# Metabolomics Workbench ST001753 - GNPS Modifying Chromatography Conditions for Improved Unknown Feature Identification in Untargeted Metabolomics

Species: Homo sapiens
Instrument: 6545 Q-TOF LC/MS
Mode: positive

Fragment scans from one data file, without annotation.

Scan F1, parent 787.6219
(46.0650 1);(184.0723 4);(185.0765 1);(200.9557 3);(563.4499 1);(604.5994 2);(754.5176 1);(754.6270 1);(783.0041 1);(787.6190 100)

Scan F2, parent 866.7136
(257.2086 37);(317.2051 36);(335.2569 58);(545.4482 95);(569.4534 71);(571.4668 100);(595.4715 70);(601.5073 47);(701.9250 44);(849.6959 78)

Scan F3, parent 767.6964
(467.4094 56);(468.4121 100);(493.4233 44);(494.4268 67);(495.4378 35);(496.4426 37);(522.4578 98);(549.4847 31);(550.4897 84);(767.6953 36)

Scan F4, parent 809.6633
(60.0545 1);(60.0792 1);(86.0978 2);(184.0767 3);(226.9394 1);(493.4190 1);(567.4318 1);(604.5132 2);(782.1094 1);(809.6608 100)

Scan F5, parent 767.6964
(467.4084 59);(468.4121 98);(493.4220 46);(494.4265 100);(495.4372 24);(521.4527 22);(522.4572 64);(550.4907 34);(578.5229 53);(767.6924 33)

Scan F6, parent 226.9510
(55.0540 11);(90.9765 100);(162.8552 4);(163.0722 4);(165.0054 5);(167.0185 14);(170.1714 5)

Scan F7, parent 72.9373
(41.0378 4);(42.0336 18);(43.0180 51);(44.0501 36);(45.0341 56);(55.9346 61);(70.0663 20);(72.9373 100)

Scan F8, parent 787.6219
(90.9739 2);(184.0705 5);(185.0747 2);(369.3502 1);(651.0695 2);(652.1335 2);(668.9349 1);(769.6744 2);(783.5616 2);(787.6193 100)

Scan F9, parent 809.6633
(60.0546 1);(184.0699 7);(226.9457 2);(567.4447 2);(605.7440 2);(625.5121 3);(626.5043 1);(750.5113 1);(750.5588 2);(809.6611 100)

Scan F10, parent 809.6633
(61.0388 1);(64.9789 1);(184.0730 9);(226.9464 2);(507.4279 1);(581.4578 1);(582.8796 1);(605.8331 1);(751.5236 1);(809.6601 100)

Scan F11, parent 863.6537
(90.9752 8);(421.3174 5);(591.2252 2);(625.5208 3);(732.3856 2);(759.7701 3);(795.5775 4);(795.6285 3);(795.9449 3);(863.6499 100)

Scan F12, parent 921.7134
(46.0648 100);(639.4959 65)

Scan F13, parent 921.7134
(46.0652 100);(86.0938 16)

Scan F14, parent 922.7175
(74.0961 97);(212.9107 100);(227.9232 82);(259.9482 71);(362.9189 69);(618.4545 80);(620.4623 94);(644.4608 97);(879.0108 94);(889.4586 70)

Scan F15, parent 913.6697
(202.9548 1);(577.5174 1);(607.4288 1);(791.7900 1);(793.0436 2);(820.5952 1);(845.4830 1);(846.5941 1);(875.7300 1);(913.6685 100)

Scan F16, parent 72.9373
(42.2332 9);(42.3355 6);(43.0182 50);(43.0361 14);(44.0127 8);(44.0501 72);(45.0338 61);(45.0629 8);(55.9339 34);(72.9370 100)

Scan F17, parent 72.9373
(41.0391 9);(42.0343 18);(43.0181 31);(44.0500 100);(45.0336 42);(46.0657 6);(55.9346 39);(57.0563 12);(70.0659 12);(72.9364 59)

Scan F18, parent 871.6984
(46.0656 100);(125.0951 4)

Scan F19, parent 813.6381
(90.9762 3);(184.0717 5);(529.1740 1);(562.1522 2);(629.5392 1);(650.3090 5);(650.4487 1);(688.6057 1);(796.6164 2);(813.6342 100)

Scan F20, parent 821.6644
(46.0655 30);(517.4275 1);(821.6614 100)

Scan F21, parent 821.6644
(46.0656 30);(47.0690 4);(821.6619 100)

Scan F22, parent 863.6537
(226.9502 1);(279.2289 3);(306.8954 1);(381.2227 3);(551.5092 2);(564.5043 2);(591.7673 1);(727.2709 1);(847.7291 1);(863.6497 100)

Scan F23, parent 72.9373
(41.0382 12);(42.0331 6);(44.0498 13);(45.0336 100);(45.0514 16);(55.9343 45);(56.0489 12);(72.9372 71)

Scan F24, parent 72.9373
(41.0378 4);(43.0185 33);(45.0340 66);(46.0643 15);(55.9344 87);(56.0493 10);(57.0577 10);(70.0623 10);(72.9377 100)

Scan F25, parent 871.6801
(46.0656 16);(47.0665 1);(86.0952 1);(98.0700 1);(100.1101 1);(543.4399 1);(589.4171 1);(792.9957 2);(804.5504 2);(871.6795 100)

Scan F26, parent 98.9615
(53.9380 7);(70.9410 14);(71.0380 8);(80.9739 100)

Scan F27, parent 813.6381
(158.9647 1);(184.0722 5);(226.9485 1);(629.5447 1);(657.8102 1);(749.0425 1);(754.0378 1);(756.5455 1);(797.9982 1);(813.6339 100)

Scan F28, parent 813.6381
(46.0645 1);(184.0723 3);(401.2016 1);(481.8906 1);(531.8662 1);(557.3867 1);(697.9001 2);(746.5173 1);(793.8706 1);(813.6352 100)

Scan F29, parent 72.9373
(41.0393 73);(42.0335 12);(43.0192 6);(44.0493 25);(45.0336 58);(55.0539 12);(55.9348 40);(70.0651 5);(72.9370 100)

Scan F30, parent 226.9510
(46.0275 6);(57.0677 7);(85.0994 10);(90.9763 100);(91.0158 5);(97.0621 12);(135.8671 12);(155.0618 11);(167.0176 4);(167.0850 17)

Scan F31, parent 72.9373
(41.0389 15);(44.0131 9);(45.0341 58);(45.0569 4);(55.9349 59);(56.0982 2);(57.0511 5);(57.9390 12);(72.9374 100)

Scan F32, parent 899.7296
(74.0963 12);(143.9490 2);(596.4621 2);(600.4996 3);(619.8414 2);(686.6053 2);(832.5718 2);(840.6817 2);(867.6795 3);(899.7217 100)

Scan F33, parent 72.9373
(41.0395 5);(44.0138 8);(44.0495 6);(44.9966 8);(45.0339 76);(55.9345 56);(56.0500 26);(57.0562 6);(70.0637 11);(72.9369 100)

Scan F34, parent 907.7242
(46.0656 42);(226.9476 3);(331.2219 2);(531.3961 2);(567.8882 2);(703.8095 3);(703.8427 3);(830.7212 3);(891.6988 2);(907.7341 100)

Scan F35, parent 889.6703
(64.9785 3);(96.0883 2);(148.1209 1);(261.2161 1);(500.9053 1);(577.5138 1);(617.5062 1);(629.5205 1);(866.4667 2);(889.6663 100)

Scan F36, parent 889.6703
(221.1429 2);(253.2126 1);(362.9228 1);(559.5002 1);(577.5146 1);(593.5040 2);(618.8417 2);(685.7034 1);(857.2449 1);(889.6672 100)

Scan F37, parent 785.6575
(184.0731 11);(185.0743 4);(430.9080 3);(483.0059 1);(535.4636 1);(543.4230 2);(563.4893 2);(608.9936 1);(631.5231 1);(785.6602 100)

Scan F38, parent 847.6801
(46.0652 46);(47.0691 2);(780.5431 4);(847.6769 100)

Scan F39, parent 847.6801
(46.0654 59);(47.0693 4);(847.6754 100)

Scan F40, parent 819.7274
(519.4385 33);(520.4424 59);(521.4530 63);(522.4586 100);(547.4717 18);(548.4741 45);(574.4894 52);(601.5182 18);(602.5224 58);(819.7228 70)

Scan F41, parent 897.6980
(46.0655 28);(114.8511 2);(321.2396 1);(669.4736 1);(897.6956 100)

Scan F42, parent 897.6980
(46.0653 10);(47.0680 1);(55.0533 1);(93.0687 1);(121.0523 1);(226.9470 1);(344.1791 1);(598.8445 1);(669.4857 1);(897.6933 100)

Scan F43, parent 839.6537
(116.1150 1);(226.9523 1);(363.8621 1);(431.9150 1);(567.8823 1);(583.4247 1);(635.8869 1);(839.6528 100)

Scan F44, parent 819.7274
(519.4399 35);(520.4428 52);(521.4564 50);(522.4592 100);(546.4594 34);(574.4905 17);(576.5031 28);(601.5175 17);(602.5214 60);(819.7250 63)

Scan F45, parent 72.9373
(41.0384 17);(43.0365 15);(44.0505 35);(45.0343 84);(46.0646 17);(55.9346 63);(58.0615 15);(72.9369 100)

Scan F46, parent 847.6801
(46.0658 23);(47.0688 3);(93.0695 1);(186.2211 2);(239.2366 2);(621.4813 1);(623.4949 1);(780.5492 2);(780.6079 1);(847.6755 100)

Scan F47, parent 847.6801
(46.0651 16);(227.7860 1);(279.2282 1);(325.2148 1);(591.4361 1);(780.5535 2);(847.6769 100)

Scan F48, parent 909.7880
(60.0551 2);(60.0807 2);(283.0163 2);(347.0891 3);(627.5272 3);(774.0817 1);(775.9385 2);(892.7050 2);(893.6426 1);(909.7849 100)

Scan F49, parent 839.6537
(64.9760 2);(336.9242 1);(362.9176 2);(430.9116 2);(472.9037 3);(630.0251 2);(694.6818 2);(777.0587 1);(778.6366 1);(839.6527 100)

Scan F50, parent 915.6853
(352.8989 2);(566.8187 1);(603.5192 2);(678.9366 1);(780.5515 3);(845.2314 1);(849.1793 1);(882.6630 1);(897.0616 1);(915.6825 100)

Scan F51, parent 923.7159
(46.0654 42);(923.7092 100)

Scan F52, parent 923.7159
(46.0653 53);(923.7111 100)

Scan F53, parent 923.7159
(46.0655 77);(923.7106 100)

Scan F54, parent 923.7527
(46.0654 100)

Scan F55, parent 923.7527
(46.0654 100);(47.0687 6)

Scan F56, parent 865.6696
(226.9551 1);(257.1921 1);(273.1662 1);(379.9150 1);(451.3830 2);(550.3422 1);(553.5054 1);(577.0529 1);(730.0553 1);(865.6672 100)

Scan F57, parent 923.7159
(46.0653 39);(47.0674 2);(923.7085 100)

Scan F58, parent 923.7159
(46.0655 34);(74.0974 2);(621.4786 2);(923.7084 100)

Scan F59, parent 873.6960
(46.0653 70);(47.0685 5);(873.6933 100)

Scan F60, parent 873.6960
(46.0656 93);(873.6930 100)

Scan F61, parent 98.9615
(53.9392 17);(70.9421 17);(71.9273 12);(80.9725 100)

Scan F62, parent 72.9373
(43.0176 15);(44.0481 7);(44.9963 11);(45.0335 35);(55.9343 100);(56.0472 10);(72.9372 92)

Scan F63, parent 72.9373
(43.0187 20);(44.0503 16);(45.0339 20);(55.0531 3);(55.9348 48);(57.0590 5);(72.9373 100)

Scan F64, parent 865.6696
(593.8021 1);(645.8591 1);(781.5525 1);(865.6669 100)

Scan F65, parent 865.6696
(140.0661 2);(158.9608 1);(226.9457 1);(226.9750 1);(328.7972 1);(551.4962 1);(579.5128 1);(595.4879 1);(831.0742 1);(865.6667 100)

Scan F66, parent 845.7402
(263.2353 13);(546.4574 15);(547.4699 61);(548.4728 100);(549.4825 12);(574.4853 14);(599.5006 30);(600.5045 63);(828.7129 33);(845.7402 85)

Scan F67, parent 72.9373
(43.0173 23);(44.0471 6);(45.0339 70);(55.9346 100);(72.9365 51)

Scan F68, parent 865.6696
(100.1095 1);(152.1527 2);(226.9464 1);(565.5009 1);(787.7293 1);(798.5339 1);(865.6667 100)

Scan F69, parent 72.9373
(41.0358 8);(42.0336 22);(43.0170 3);(45.0339 57);(45.1535 2);(45.3566 9);(55.9342 52);(57.0346 16);(57.0587 23);(72.9366 100)

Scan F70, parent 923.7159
(46.0656 37);(226.9502 2);(300.9186 2);(346.2325 1);(923.7090 100)

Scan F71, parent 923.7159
(46.0649 18);(227.9572 1);(595.4683 1);(619.4528 1);(651.8484 1);(697.9205 1);(812.7227 1);(858.8588 1);(923.7100 100)

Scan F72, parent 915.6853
(88.1110 4);(226.9512 1);(486.9039 2);(585.4759 2);(679.4712 1);(739.7072 2);(779.8025 1);(882.6013 1);(913.2953 1);(915.6840 100)

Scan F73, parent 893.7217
(109.1046 4);(203.1770 5);(261.2208 6);(317.2056 4);(573.4872 16);(595.4664 8);(597.4850 12);(601.5150 4);(877.7214 9);(893.7180 100)

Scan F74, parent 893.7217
(317.2043 5);(573.4882 14);(597.4900 8);(599.5053 3);(611.4688 2);(615.4880 3);(623.5025 6);(715.6310 2);(877.7272 8);(893.7178 100)

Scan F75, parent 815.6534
(124.9997 2);(175.0043 1);(177.1128 2);(184.0712 3);(185.0753 2);(483.8560 3);(502.3163 2);(544.8129 2);(766.7544 1);(815.6516 100)

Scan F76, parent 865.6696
(85.0744 4);(88.1106 5);(90.0908 1);(90.9754 2);(415.1598 3);(481.1762 2);(568.3119 4);(605.1987 1);(863.7366 1);(865.6689 100)

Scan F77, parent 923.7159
(46.0653 16);(74.0977 1);(129.1086 1);(159.1151 1);(325.0000 1);(439.3674 1);(619.4557 1);(645.4740 1);(841.5238 2);(923.7103 100)

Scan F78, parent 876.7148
(100.1117 43);(876.7106 100)

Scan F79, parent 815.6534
(184.0711 3);(185.0750 5);(185.1328 1);(226.9505 1);(362.9250 1);(407.8640 1);(431.1403 1);(543.8429 1);(611.1593 1);(815.6515 100)

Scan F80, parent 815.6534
(90.9734 2);(559.4083 1);(566.8888 1);(573.4782 1);(757.5281 1);(815.6511 100)

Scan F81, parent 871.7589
(46.0653 7);(226.9510 6);(263.2330 7);(573.4881 28);(574.4897 100);(575.4863 6);(599.5050 18);(600.5032 46);(854.7271 36);(871.7536 89)

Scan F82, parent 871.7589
(46.0657 11);(264.2433 5);(573.4875 45);(574.4891 100);(575.4896 8);(599.5008 34);(600.5039 51);(854.7278 27);(855.7275 7);(871.7556 72)

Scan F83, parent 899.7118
(46.0655 12);(87.0129 1);(95.0851 1);(645.4789 1);(899.7072 100)

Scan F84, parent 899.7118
(46.0652 21);(74.0951 1);(97.0997 1);(595.4683 1);(645.4873 1);(899.7090 100)

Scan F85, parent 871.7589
(261.2214 10);(263.2357 11);(572.4723 9);(573.4855 62);(574.4891 100);(575.4926 10);(599.5010 26);(600.5052 63);(854.7285 51);(871.7551 89)

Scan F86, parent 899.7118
(46.0652 31);(47.0702 2);(899.7087 100)

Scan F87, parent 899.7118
(46.0654 26);(899.7074 100)

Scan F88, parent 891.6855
(226.9458 2);(263.2300 1);(297.2859 1);(329.1603 1);(353.7747 1);(578.5286 1);(620.8124 1);(823.6625 1);(874.5860 1);(891.6829 100)

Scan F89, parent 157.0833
(51.9398 63);(55.0533 77);(55.9984 24);(65.9425 38);(68.9582 63);(83.9271 79);(84.9372 76);(84.9628 38);(94.9432 35);(96.9366 100)

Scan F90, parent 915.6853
(60.0820 3);(63.0434 4);(63.0630 3);(226.9466 3);(525.3676 3);(602.2412 3);(602.5132 6);(604.5348 4);(617.4528 4);(915.6829 100)

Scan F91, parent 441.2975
(69.0700 2);(129.1012 2);(158.9625 3);(213.1109 3);(218.8649 2);(236.9138 2);(274.7965 2);(310.1600 2);(315.1567 12);(441.2955 100)

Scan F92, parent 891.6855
(115.0690 3);(226.9503 1);(463.3467 2);(551.8447 1);(592.5233 1);(632.5609 1);(688.8989 1);(740.3701 1);(835.4866 2);(891.6818 100)

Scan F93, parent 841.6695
(306.8921 1);(535.0698 1);(566.8605 1);(761.1788 1);(808.4174 2);(808.8808 2);(815.5787 1);(833.0721 2);(841.6683 100)

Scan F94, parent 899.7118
(46.0654 41);(47.0696 2);(899.7097 100)

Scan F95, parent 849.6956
(46.0654 79);(849.6932 100)

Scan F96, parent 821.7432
(521.4536 57);(522.4576 100);(547.4706 14);(548.4744 25);(549.4855 25);(550.4900 47);(576.5031 25);(578.5209 14);(604.5353 28);(821.7393 42)

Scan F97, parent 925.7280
(55.0542 1);(74.0964 23);(97.0998 2);(100.1109 3);(161.1302 2);(612.5392 1);(623.4948 1);(627.5217 1);(675.8003 1);(925.7261 100)

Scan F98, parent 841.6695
(122.9257 3);(153.0883 2);(226.9519 4);(282.8863 3);(700.5109 2);(712.9768 1);(748.2833 1);(825.7854 2);(837.2523 2);(841.6656 100)

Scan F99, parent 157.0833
(41.0377 13);(42.0339 36);(44.0105 8);(52.9475 44);(65.9434 28);(67.9342 30);(73.0299 22);(83.9308 32);(84.9380 19);(96.9375 100)

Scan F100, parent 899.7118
(46.0655 72);(47.0686 4);(899.7092 100)

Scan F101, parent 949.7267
(46.0652 15);(88.1097 1);(645.4884 1);(647.4936 2);(677.8496 1);(734.8160 1);(768.4322 1);(794.2938 1);(878.4374 1);(949.7238 100)

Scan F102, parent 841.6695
(93.0678 1);(362.9214 1);(561.4361 1);(760.1439 1);(765.7762 1);(773.0432 1);(775.5804 1);(795.7059 1);(824.2905 1);(841.6664 100)

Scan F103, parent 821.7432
(522.4594 17);(523.4700 51);(524.4739 100);(547.4713 40);(548.4750 100);(550.4904 15);(575.5020 31);(576.5067 75);(577.5108 14);(821.7414 68)

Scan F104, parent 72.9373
(41.0392 17);(42.0340 26);(44.0506 43);(45.0338 50);(45.0514 7);(55.0514 10);(55.4309 9);(55.9345 100);(56.0499 11);(72.9368 78)

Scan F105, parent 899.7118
(46.0653 66);(899.7083 100)

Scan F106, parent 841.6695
(521.1452 1);(559.4597 1);(599.5007 1);(653.4453 1);(674.4382 1);(841.6683 100)

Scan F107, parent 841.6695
(67.0533 1);(158.9609 1);(261.2191 2);(593.4550 1);(706.6893 2);(813.8062 1);(841.6672 100)

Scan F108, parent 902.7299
(100.1116 32);(622.4880 2);(902.7280 100)

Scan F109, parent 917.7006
(460.9243 1);(608.5775 1);(617.5052 1);(737.1766 1);(781.5505 1);(782.5714 1);(782.7741 1);(790.6080 1);(882.6509 1);(917.6988 100)

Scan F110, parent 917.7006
(184.0748 1);(364.3268 1);(610.5693 1);(752.4962 1);(781.5656 1);(786.9395 1);(887.3871 1);(909.0948 1);(914.3019 1);(917.6976 100)

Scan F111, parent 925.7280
(46.0655 43);(47.0689 2);(925.7233 100)

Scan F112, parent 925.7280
(46.0657 44);(47.0689 4);(925.7241 100)

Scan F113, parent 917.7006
(917.5436 1);(917.7002 100)

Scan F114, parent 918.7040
(119.0841 1);(241.1924 1);(263.2354 1);(309.0318 1);(577.8315 1);(638.4634 1);(790.9990 1);(851.0269 1);(851.7065 3);(918.7034 100)

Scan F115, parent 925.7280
(46.0653 49);(925.7242 100)

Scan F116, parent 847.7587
(46.0651 8);(547.4687 37);(548.4748 51);(575.4990 40);(576.5058 100);(577.5070 7);(602.5181 7);(604.5383 12);(830.7295 6);(847.7560 52)

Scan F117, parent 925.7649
(46.0654 100);(47.0683 5)

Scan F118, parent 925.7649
(46.0655 100)
